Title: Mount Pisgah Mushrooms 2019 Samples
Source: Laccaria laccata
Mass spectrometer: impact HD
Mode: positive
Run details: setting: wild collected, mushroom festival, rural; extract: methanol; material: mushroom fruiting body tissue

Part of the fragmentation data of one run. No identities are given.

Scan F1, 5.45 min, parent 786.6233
86.0653 3 | 134.9780 3 | 184.0539 100 | 185.0568 9 | 207.9820 6 | 415.2701 3 | 528.4293 4 | 577.5134 3 | 603.5398 5 | 604.5452 3 | 695.5237 3 | 697.5274 3 | 699.5580 36 | 700.5563 26 | 701.5501 6 | 712.5925 8 | 713.5947 3 | 783.5031 4 | 783.5893 3 | 784.5029 4 | 784.5968 4 | 786.6226 34

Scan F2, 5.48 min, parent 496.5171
72.0497 4 | 112.0854 4 | 115.9320 3 | 227.1103 3 | 235.1199 3 | 236.1325 14 | 406.3961 29 | 407.4014 12 | 408.4129 100 | 409.4179 30 | 422.4287 6 | 423.4402 4 | 424.4293 4 | 425.4337 5 | 477.4720 16 | 478.4787 8 | 479.4890 43 | 480.3615 4 | 480.4864 11 | 494.5029 12 | 496.5143 40

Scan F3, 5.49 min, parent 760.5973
124.9739 3 | 184.0536 100 | 185.0565 8 | 236.1338 7 | 263.2313 3 | 313.2622 4 | 350.2582 4 | 480.3615 3 | 484.3946 3 | 498.3738 13 | 499.3805 4 | 500.3836 3 | 502.4043 15 | 503.4099 3 | 575.5022 44 | 576.5063 18 | 577.5126 8 | 671.5277 8 | 673.5328 6 | 674.5350 4 | 758.5998 4 | 760.6027 21

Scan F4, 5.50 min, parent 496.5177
72.0481 7 | 85.0726 4 | 137.0345 3 | 154.9898 4 | 175.0171 4 | 176.0455 5 | 236.1370 17 | 313.0387 3 | 406.3958 40 | 407.3977 16 | 408.4128 100 | 409.4182 37 | 410.4204 7 | 420.4159 3 | 422.4301 7 | 423.4299 4 | 477.4704 17 | 478.4798 6 | 479.4901 38 | 480.4954 11 | 494.5040 15 | 496.5161 48

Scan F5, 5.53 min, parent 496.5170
72.0499 12 | 134.9798 3 | 176.0426 4 | 182.9462 3 | 236.1330 22 | 237.1424 4 | 337.2600 3 | 406.3966 39 | 407.4027 12 | 408.4144 100 | 409.4162 28 | 410.4211 6 | 420.4173 3 | 422.4282 3 | 425.4424 7 | 477.4676 15 | 478.4837 4 | 479.4915 42 | 480.3606 4 | 480.4947 25 | 494.5012 16 | 496.5199 43

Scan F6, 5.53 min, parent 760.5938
124.9734 3 | 184.0541 100 | 185.0586 5 | 236.1312 2 | 263.2234 3 | 313.2654 2 | 480.3707 3 | 484.4005 2 | 498.3736 11 | 499.3790 2 | 500.3937 2 | 502.4081 15 | 503.4095 5 | 575.5026 34 | 576.5096 22 | 577.5132 8 | 578.5183 3 | 671.5228 6 | 673.5399 6 | 758.5811 4 | 760.6048 14

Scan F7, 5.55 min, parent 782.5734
95.0562 2 | 133.9960 3 | 184.0535 100 | 185.0568 8 | 206.0030 3 | 207.9819 6 | 236.1342 2 | 415.2777 2 | 437.1946 5 | 575.4983 3 | 576.4929 3 | 577.5053 3 | 597.4852 3 | 599.5109 5 | 683.5519 3 | 695.4820 3 | 695.5212 4 | 696.5256 4 | 699.5569 27 | 700.5633 12 | 712.5780 4 | 782.5767 11

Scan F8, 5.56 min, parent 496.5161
72.0488 11 | 112.0858 5 | 144.0820 4 | 162.0283 4 | 236.1319 19 | 253.0884 4 | 337.2653 8 | 406.3955 39 | 407.4072 8 | 408.4135 100 | 409.4166 34 | 410.4260 6 | 422.4256 10 | 423.4310 7 | 425.4415 7 | 477.4708 18 | 478.4795 5 | 479.4901 35 | 480.4958 17 | 481.4965 5 | 494.5005 17 | 496.5187 50

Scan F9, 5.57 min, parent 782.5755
86.0663 2 | 134.9805 4 | 146.9582 5 | 184.0541 100 | 185.0602 8 | 206.0019 2 | 207.9814 20 | 437.1901 5 | 474.3796 2 | 575.5081 4 | 666.4006 2 | 695.5288 9 | 696.5322 2 | 697.5370 2 | 699.5554 32 | 700.5665 12 | 712.5958 7 | 750.5831 3 | 782.5767 11

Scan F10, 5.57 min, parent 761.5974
109.0754 3 | 123.0906 2 | 124.9755 3 | 144.0801 2 | 184.0537 100 | 185.0593 4 | 236.1324 11 | 263.2196 3 | 337.2611 3 | 480.3626 5 | 484.3979 3 | 498.3739 14 | 499.3854 3 | 500.3927 5 | 502.4070 23 | 503.4072 7 | 575.4999 42 | 576.5060 13 | 577.5136 8 | 671.5278 2 | 673.5416 7 | 758.5877 3

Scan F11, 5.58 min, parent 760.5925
86.0665 3 | 95.0575 3 | 124.9732 2 | 184.0543 100 | 185.0568 6 | 236.1342 7 | 239.2210 3 | 313.2627 2 | 484.3987 2 | 498.3755 8 | 502.4065 15 | 503.4100 2 | 575.5026 28 | 576.5082 11 | 577.5125 7 | 578.5145 2 | 671.5278 3 | 673.5345 5 | 686.5676 2 | 758.5906 3 | 760.5983 13

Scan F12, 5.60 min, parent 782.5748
124.9727 4 | 184.0537 100 | 185.0567 4 | 186.0583 2 | 207.9799 10 | 437.1858 3 | 575.5133 3 | 597.4777 3 | 599.4978 3 | 601.5073 3 | 695.5189 3 | 697.5383 2 | 698.5464 2 | 699.5530 34 | 700.5563 11 | 712.5725 3 | 723.5084 3 | 724.4948 3 | 782.5793 12

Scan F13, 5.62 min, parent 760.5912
95.0577 2 | 184.0536 100 | 185.0573 4 | 186.0563 2 | 236.1339 6 | 313.2646 3 | 337.2667 2 | 350.2570 3 | 480.3602 3 | 484.3958 2 | 498.3765 9 | 500.3914 5 | 502.4091 12 | 503.4092 4 | 575.5015 32 | 576.5063 12 | 577.5091 6 | 671.5269 3 | 673.5408 4 | 758.5944 4

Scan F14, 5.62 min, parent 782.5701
146.9584 6 | 184.0539 100 | 185.0550 5 | 207.9818 9 | 474.3749 2 | 575.4904 3 | 599.5009 7 | 600.5024 2 | 695.5221 3 | 696.5353 3 | 699.5571 27 | 700.5612 7 | 712.5793 4 | 723.4915 4 | 782.5748 8

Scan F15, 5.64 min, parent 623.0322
289.9322 6 | 290.9147 5 | 291.9295 5 | 331.9435 14 | 333.9409 5 | 351.9511 5 | 373.9561 5 | 393.9627 21 | 395.9593 4 | 413.9716 11 | 415.9671 12 | 455.9845 15 | 457.9797 8 | 475.9890 21 | 477.9843 36 | 540.0056 91 | 541.0084 8 | 558.0161 32 | 559.0154 4 | 623.0304 100

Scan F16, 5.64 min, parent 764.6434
184.0531 36 | 185.0574 7 | 236.1327 6 | 480.3705 4 | 484.3970 3 | 498.3783 15 | 499.3800 5 | 500.3906 8 | 501.3953 4 | 502.4068 27 | 503.4128 10 | 504.4157 3 | 575.4968 4 | 576.5074 12 | 577.5164 6 | 578.5322 2 | 589.4772 2 | 674.5494 3 | 749.4305 2 | 761.6055 6 | 762.6177 4 | 764.6417 100

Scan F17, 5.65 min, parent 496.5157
109.0753 2 | 134.9785 5 | 154.9893 3 | 236.1337 14 | 237.1387 3 | 338.2773 2 | 406.3972 25 | 407.3968 6 | 408.4128 100 | 409.4172 27 | 410.4253 3 | 422.4308 3 | 425.4384 7 | 426.4377 2 | 477.4781 12 | 479.4891 21 | 480.3660 5 | 480.4924 15 | 481.5097 2 | 494.4996 10 | 496.5154 40

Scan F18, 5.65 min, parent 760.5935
184.0535 100 | 185.0572 8 | 236.1330 3 | 263.2221 2 | 313.2666 2 | 480.3704 2 | 484.3992 2 | 498.3760 8 | 499.3790 3 | 500.3876 2 | 502.4111 11 | 503.4110 3 | 575.5037 31 | 576.5070 16 | 577.5196 5 | 671.5266 3 | 672.5278 3 | 674.5427 2 | 758.5861 4 | 760.6017 13

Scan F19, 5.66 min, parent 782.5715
134.9814 3 | 146.9577 3 | 184.0542 100 | 185.0577 8 | 207.9796 12 | 437.1939 3 | 575.5046 3 | 597.4885 2 | 599.5080 7 | 601.5073 2 | 683.5538 3 | 695.5291 7 | 696.5256 4 | 699.5568 28 | 700.5605 9 | 712.5946 6 | 713.5944 4 | 723.4877 3

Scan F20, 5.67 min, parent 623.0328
269.9243 6 | 287.9350 4 | 289.9318 6 | 290.9144 4 | 291.9282 5 | 329.9459 4 | 331.9431 11 | 351.9496 8 | 352.9394 4 | 393.9645 21 | 413.9711 13 | 415.9657 14 | 455.9849 21 | 457.9773 6 | 475.9883 20 | 477.9854 36 | 478.9821 4 | 540.0039 84 | 541.0088 8 | 558.0158 26 | 623.0309 100

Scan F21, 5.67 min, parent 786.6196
86.0668 3 | 184.0538 100 | 185.0569 9 | 186.0575 2 | 207.9803 5 | 263.2246 2 | 417.2910 2 | 474.3818 2 | 577.5226 2 | 600.5074 2 | 603.5227 2 | 604.5356 2 | 699.5568 43 | 700.5527 22 | 701.5620 8 | 712.5833 8 | 713.5963 4 | 714.5929 2 | 783.5809 4 | 784.5743 4 | 786.6239 42

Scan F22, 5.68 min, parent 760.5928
184.0536 100 | 185.0552 7 | 236.1337 3 | 313.2661 2 | 498.3744 8 | 502.4083 15 | 503.4072 3 | 575.5016 23 | 576.5053 9 | 577.5116 5 | 578.5233 2 | 671.5291 3 | 673.5425 2 | 758.5872 3 | 760.5986 10

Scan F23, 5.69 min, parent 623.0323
269.9233 4 | 289.9314 5 | 331.9444 9 | 351.9505 6 | 353.9446 4 | 393.9637 19 | 413.9716 13 | 415.9675 11 | 455.9832 15 | 457.9809 4 | 475.9902 16 | 477.9857 27 | 540.0037 91 | 541.0065 10 | 558.0138 29 | 623.0325 100

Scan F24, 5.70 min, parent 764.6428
184.0533 47 | 185.0570 7 | 236.1338 10 | 237.1373 2 | 480.3643 3 | 482.3737 2 | 484.4036 2 | 498.3718 11 | 499.3790 6 | 500.3925 5 | 501.3978 2 | 502.4033 25 | 503.4126 9 | 504.4183 2 | 575.5016 2 | 576.5046 10 | 577.5182 7 | 578.5186 2 | 674.5477 3 | 761.6063 8 | 762.6224 5 | 764.6429 100

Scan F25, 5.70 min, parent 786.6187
184.0539 100 | 185.0554 5 | 186.0605 2 | 415.2764 2 | 528.4218 2 | 603.5309 3 | 699.5562 33 | 700.5595 14 | 701.5574 7 | 712.5932 7 | 713.5905 3 | 727.5399 2 | 783.5779 4 | 784.5934 4 | 786.6213 34

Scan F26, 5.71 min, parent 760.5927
184.0536 100 | 185.0563 7 | 236.1335 5 | 480.3733 2 | 498.3751 10 | 499.3754 3 | 500.3939 3 | 502.4052 14 | 503.4170 2 | 575.5018 24 | 576.5035 13 | 577.5148 5 | 578.5162 2 | 671.5252 3 | 672.5305 2 | 673.5333 3 | 674.5398 2 | 758.5822 3 | 760.6031 13

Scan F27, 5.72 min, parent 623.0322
125.9662 5 | 269.9221 5 | 289.9324 7 | 290.9128 5 | 291.9277 5 | 331.9444 11 | 333.9373 4 | 351.9525 10 | 393.9633 20 | 413.9691 11 | 415.9665 14 | 455.9831 21 | 457.9778 6 | 475.9898 20 | 477.9861 41 | 540.0037 89 | 541.0067 12 | 558.0148 30 | 623.0323 100

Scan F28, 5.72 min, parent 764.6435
144.0785 3 | 184.0536 39 | 185.0580 8 | 186.0599 3 | 236.1346 10 | 239.2185 2 | 480.3641 5 | 484.3920 3 | 498.3772 11 | 499.3833 4 | 500.3872 8 | 502.4081 28 | 503.4102 14 | 504.4167 2 | 575.5054 2 | 576.5039 14 | 577.5134 5 | 578.5169 2 | 674.5427 2 | 761.6083 9 | 762.6192 4 | 764.6428 100

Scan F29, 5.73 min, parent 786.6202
146.9584 3 | 184.0535 100 | 185.0581 5 | 207.9802 2 | 599.5051 2 | 603.5291 2 | 699.5538 36 | 700.5612 22 | 701.5623 7 | 712.5914 7 | 713.5900 2 | 783.5727 3 | 784.5955 3 | 786.6205 32

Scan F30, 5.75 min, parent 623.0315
289.9321 6 | 331.9436 7 | 351.9497 7 | 373.9532 4 | 393.9646 16 | 413.9702 11 | 415.9643 12 | 455.9821 17 | 457.9776 4 | 475.9885 16 | 477.9829 27 | 478.9839 4 | 540.0038 89 | 541.0090 8 | 558.0165 25 | 623.0312 100

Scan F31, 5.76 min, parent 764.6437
144.0814 1 | 162.0901 1 | 184.0539 46 | 185.0575 6 | 236.1326 8 | 480.3626 3 | 484.3880 4 | 498.3748 12 | 499.3808 5 | 500.3860 6 | 501.3961 2 | 502.4079 25 | 503.4084 10 | 504.4084 2 | 575.5004 2 | 576.5080 10 | 577.5222 5 | 578.5190 3 | 674.5413 2 | 761.6041 8 | 762.6113 6 | 764.6431 100

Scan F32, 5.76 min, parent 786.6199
86.0673 3 | 184.0539 100 | 185.0568 14 | 186.0587 3 | 207.9789 3 | 415.2687 2 | 528.4214 3 | 603.5355 4 | 697.5477 2 | 699.5551 43 | 700.5605 16 | 701.5609 5 | 712.5882 6 | 713.5884 4 | 783.5895 4 | 784.5865 3 | 786.6194 32

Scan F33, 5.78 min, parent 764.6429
144.0769 2 | 184.0541 49 | 185.0566 8 | 236.1331 11 | 237.1393 3 | 480.3610 4 | 481.3681 3 | 484.3951 3 | 485.3986 2 | 498.3760 13 | 499.3776 6 | 500.3929 5 | 501.3970 2 | 502.4076 23 | 503.4126 8 | 504.4132 2 | 576.5016 10 | 577.5191 8 | 578.5247 3 | 761.6074 7 | 762.6152 5 | 764.6434 100

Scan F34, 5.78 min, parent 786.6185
184.0538 100 | 185.0578 6 | 207.9817 3 | 415.2811 2 | 603.5422 3 | 696.5148 2 | 699.5563 31 | 700.5566 19 | 701.5700 4 | 712.5854 5 | 713.5906 4 | 783.5818 3 | 784.5913 3 | 786.6254 31

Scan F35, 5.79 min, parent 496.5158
72.0496 5 | 112.0885 4 | 236.1350 14 | 237.1380 3 | 406.3984 19 | 407.3990 5 | 408.4145 100 | 409.4166 31 | 425.4366 6 | 426.4462 4 | 477.4698 11 | 479.4882 35 | 480.4913 16 | 494.5026 8 | 496.5168 39

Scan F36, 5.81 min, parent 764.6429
144.0776 2 | 184.0538 61 | 185.0578 10 | 236.1332 9 | 237.1384 2 | 480.3662 5 | 484.3979 6 | 485.3925 2 | 498.3762 13 | 499.3755 5 | 500.3903 7 | 502.4060 29 | 503.4066 9 | 504.4088 2 | 575.4990 2 | 576.5037 13 | 577.5140 7 | 578.5240 3 | 674.5395 2 | 761.6032 7 | 762.6152 4 | 764.6428 100

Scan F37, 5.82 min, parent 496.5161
72.0488 3 | 112.0900 8 | 156.0585 3 | 236.1321 12 | 237.1380 4 | 255.2170 3 | 337.2576 3 | 406.3972 21 | 407.4000 4 | 408.4119 100 | 409.4162 31 | 410.4242 6 | 422.4380 3 | 423.4264 5 | 425.4377 16 | 426.4461 3 | 477.4719 14 | 478.4742 4 | 479.4919 30 | 480.4925 17 | 494.5005 11 | 496.5180 46

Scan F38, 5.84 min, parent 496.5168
72.0490 6 | 112.0865 4 | 176.0458 3 | 211.0601 3 | 236.1342 14 | 323.1347 3 | 406.3979 29 | 407.4041 8 | 408.4130 100 | 409.4165 33 | 410.4184 10 | 425.4427 6 | 477.4722 8 | 479.4901 37 | 480.4963 13 | 494.4983 8 | 496.5163 46

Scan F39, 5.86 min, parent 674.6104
112.0856 7 | 120.9417 2 | 137.1090 5 | 184.0525 5 | 232.1909 21 | 233.1952 8 | 261.2096 3 | 287.2350 3 | 301.2491 22 | 313.2512 4 | 327.2681 3 | 329.2849 59 | 330.2855 12 | 337.2554 3 | 344.2112 3 | 491.3997 2 | 574.4868 2 | 575.4997 17 | 576.5039 6 | 577.5091 4 | 672.5928 7 | 674.6124 100

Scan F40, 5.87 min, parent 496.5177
72.0491 4 | 112.0836 2 | 176.0472 5 | 236.1340 14 | 267.0712 3 | 337.2747 3 | 406.3981 20 | 407.3998 9 | 408.4137 100 | 409.4167 47 | 410.4164 7 | 422.4268 3 | 423.4204 3 | 425.4433 8 | 477.4796 9 | 478.4781 5 | 479.4877 42 | 480.4926 24 | 481.5006 4 | 494.4991 9 | 496.5155 47

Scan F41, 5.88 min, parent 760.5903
184.0539 100 | 185.0567 7 | 236.1346 6 | 498.3781 6 | 500.3894 2 | 502.4073 12 | 503.4109 3 | 575.5040 17 | 576.5088 9 | 577.5121 3 | 671.5239 3 | 673.5351 5 | 760.5978 9

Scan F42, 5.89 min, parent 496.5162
72.0481 3 | 134.9795 3 | 236.1334 11 | 326.1545 2 | 337.2585 2 | 406.3987 16 | 407.4185 4 | 408.4149 100 | 409.4185 29 | 410.4190 2 | 422.4310 4 | 425.4403 5 | 426.4410 6 | 436.3587 2 | 477.4753 11 | 478.4769 4 | 479.4878 27 | 480.3603 3 | 480.4922 12 | 481.4955 3 | 494.5009 7 | 496.5169 46

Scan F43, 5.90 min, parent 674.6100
85.0721 3 | 112.0864 5 | 134.9765 3 | 154.9889 4 | 184.0559 6 | 232.1903 21 | 233.1931 4 | 236.1327 4 | 287.2348 2 | 301.2498 15 | 302.2501 3 | 329.2849 64 | 330.2869 10 | 331.2939 2 | 384.3320 3 | 575.5057 13 | 576.5069 3 | 577.5128 4 | 589.4078 4 | 603.5438 2 | 672.5950 4 | 674.6113 100

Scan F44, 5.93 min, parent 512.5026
197.0632 4 | 228.2161 10 | 236.1299 8 | 256.2500 100 | 257.2524 14 | 274.2640 7 | 283.2488 66 | 284.2554 15 | 311.2787 7 | 422.4339 15 | 423.4268 5 | 493.5003 7 | 510.5298 6 | 512.5014 54

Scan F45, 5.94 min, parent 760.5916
184.0539 100 | 185.0577 6 | 236.1328 5 | 480.3665 2 | 484.3955 2 | 498.3746 6 | 500.3903 2 | 502.4090 13 | 503.4130 2 | 575.5019 14 | 576.5091 6 | 577.5150 4 | 671.5267 3 | 673.5402 4 | 760.5966 10

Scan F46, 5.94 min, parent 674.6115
83.0583 2 | 95.0562 2 | 112.0863 7 | 134.9825 2 | 184.0521 6 | 232.1890 11 | 233.1915 2 | 301.2537 15 | 302.2552 6 | 313.2538 3 | 328.2699 2 | 329.2863 45 | 330.2877 18 | 351.1316 3 | 384.3292 3 | 575.5024 17 | 576.5063 11 | 577.5195 3 | 589.4043 5 | 601.5247 2 | 672.5927 4 | 674.6111 100

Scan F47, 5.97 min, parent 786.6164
184.0538 100 | 185.0570 8 | 699.5555 25 | 700.5610 13 | 701.5645 4 | 712.5865 6 | 713.5933 2 | 750.5907 3 | 783.5743 2 | 786.6209 22

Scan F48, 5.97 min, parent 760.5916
184.0539 100 | 185.0580 8 | 236.1338 5 | 498.3766 6 | 500.3925 2 | 502.4055 11 | 575.5012 14 | 576.5072 6 | 577.5100 2 | 671.5242 3 | 673.5371 3 | 758.5871 2 | 760.5964 8

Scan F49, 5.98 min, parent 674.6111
84.0514 3 | 112.0858 5 | 184.0548 6 | 232.1920 21 | 233.1899 3 | 245.2103 3 | 287.2343 4 | 289.2517 3 | 301.2541 16 | 302.2560 7 | 313.2636 6 | 329.2840 59 | 330.2876 11 | 331.2927 4 | 384.3317 3 | 575.5027 17 | 576.5159 8 | 577.5077 3 | 589.4018 7 | 671.4915 3 | 672.5992 6 | 674.6112 100

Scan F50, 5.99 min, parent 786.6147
86.0666 2 | 184.0538 100 | 185.0568 7 | 699.5551 23 | 700.5573 9 | 701.5627 3 | 712.5873 2 | 784.5950 2 | 786.6230 19

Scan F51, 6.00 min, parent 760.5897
124.9740 2 | 184.0539 100 | 185.0575 4 | 236.1324 4 | 498.3762 6 | 500.3913 3 | 502.4071 14 | 503.4138 2 | 575.5005 13 | 576.5045 6 | 577.5112 3 | 671.5245 4 | 673.5413 4 | 758.5896 2 | 760.6000 9

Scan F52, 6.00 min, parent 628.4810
134.9771 2 | 218.1271 2 | 236.1345 22 | 372.2263 3 | 390.2417 17 | 437.1853 4 | 456.3640 7 | 461.1912 2 | 474.3750 25 | 475.3752 9 | 498.3700 3 | 625.0366 2 | 628.4784 100

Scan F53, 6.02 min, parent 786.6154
184.0537 100 | 185.0580 8 | 699.5550 20 | 700.5587 11 | 701.5608 2 | 712.5894 3 | 786.6239 19

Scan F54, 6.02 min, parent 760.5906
184.0537 100 | 185.0567 6 | 236.1345 4 | 498.3738 6 | 502.4066 11 | 503.4085 3 | 575.5006 13 | 576.5042 6 | 577.5146 2 | 671.5215 3 | 673.5380 3 | 760.5933 10

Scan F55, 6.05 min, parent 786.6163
124.9751 2 | 184.0540 100 | 185.0572 7 | 699.5554 21 | 700.5605 12 | 701.5641 4 | 712.5869 4 | 786.6193 20

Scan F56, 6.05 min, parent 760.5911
184.0540 100 | 185.0568 6 | 236.1336 4 | 498.3772 8 | 500.3904 2 | 502.4086 12 | 503.4123 3 | 575.5039 13 | 576.5063 4 | 577.5162 3 | 671.5283 3 | 673.5366 2 | 758.5948 3 | 760.5898 9

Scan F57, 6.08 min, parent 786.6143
184.0538 100 | 185.0571 7 | 699.5548 21 | 700.5585 11 | 701.5644 2 | 712.5875 3 | 784.5967 2 | 786.6190 19

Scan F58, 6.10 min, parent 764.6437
144.0803 2 | 184.0539 58 | 185.0569 9 | 186.0603 1 | 236.1342 15 | 480.3676 3 | 481.3706 2 | 482.3806 1 | 484.3959 5 | 498.3754 13 | 499.3766 6 | 500.3932 5 | 502.4083 34 | 503.4088 10 | 504.4160 2 | 575.4977 1 | 576.5078 7 | 577.5125 3 | 674.5378 2 | 761.6016 7 | 762.6205 3 | 764.6428 100

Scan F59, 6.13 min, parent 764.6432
124.9751 2 | 144.0767 2 | 184.0535 50 | 185.0572 8 | 236.1335 12 | 237.1365 2 | 480.3640 3 | 481.3679 2 | 484.3996 3 | 485.4045 2 | 498.3766 13 | 499.3779 4 | 500.3907 5 | 502.4073 33 | 503.4088 9 | 504.4156 2 | 575.5070 2 | 576.5065 7 | 577.5143 4 | 761.5928 5 | 762.6151 3 | 764.6422 100

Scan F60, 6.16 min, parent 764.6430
144.0780 3 | 184.0540 57 | 185.0575 10 | 186.0569 1 | 236.1339 10 | 237.1369 2 | 480.3654 4 | 484.3973 4 | 485.4017 2 | 498.3761 14 | 499.3759 4 | 500.3913 6 | 501.3946 2 | 502.4077 29 | 503.4105 10 | 504.4159 2 | 576.5057 5 | 577.5139 3 | 674.5400 2 | 761.5962 5 | 762.6257 3 | 764.6443 100

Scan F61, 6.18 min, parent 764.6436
95.0564 1 | 144.0787 2 | 184.0537 43 | 185.0569 6 | 236.1339 12 | 480.3651 3 | 484.3979 4 | 485.3957 2 | 498.3744 13 | 499.3793 5 | 500.3892 4 | 501.3961 2 | 502.4070 31 | 503.4101 8 | 504.4132 1 | 576.5060 5 | 577.5132 3 | 578.5235 1 | 674.5410 2 | 761.5978 5 | 762.6177 3 | 764.6434 100

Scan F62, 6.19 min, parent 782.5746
146.9590 4 | 184.0543 100 | 185.0577 3 | 207.9813 3 | 599.5000 4 | 699.5554 20 | 700.5581 6 | 782.5716 5

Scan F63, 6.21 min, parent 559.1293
224.0503 2 | 227.0220 2 | 283.0295 1 | 284.9968 2 | 557.2651 2 | 559.1290 100
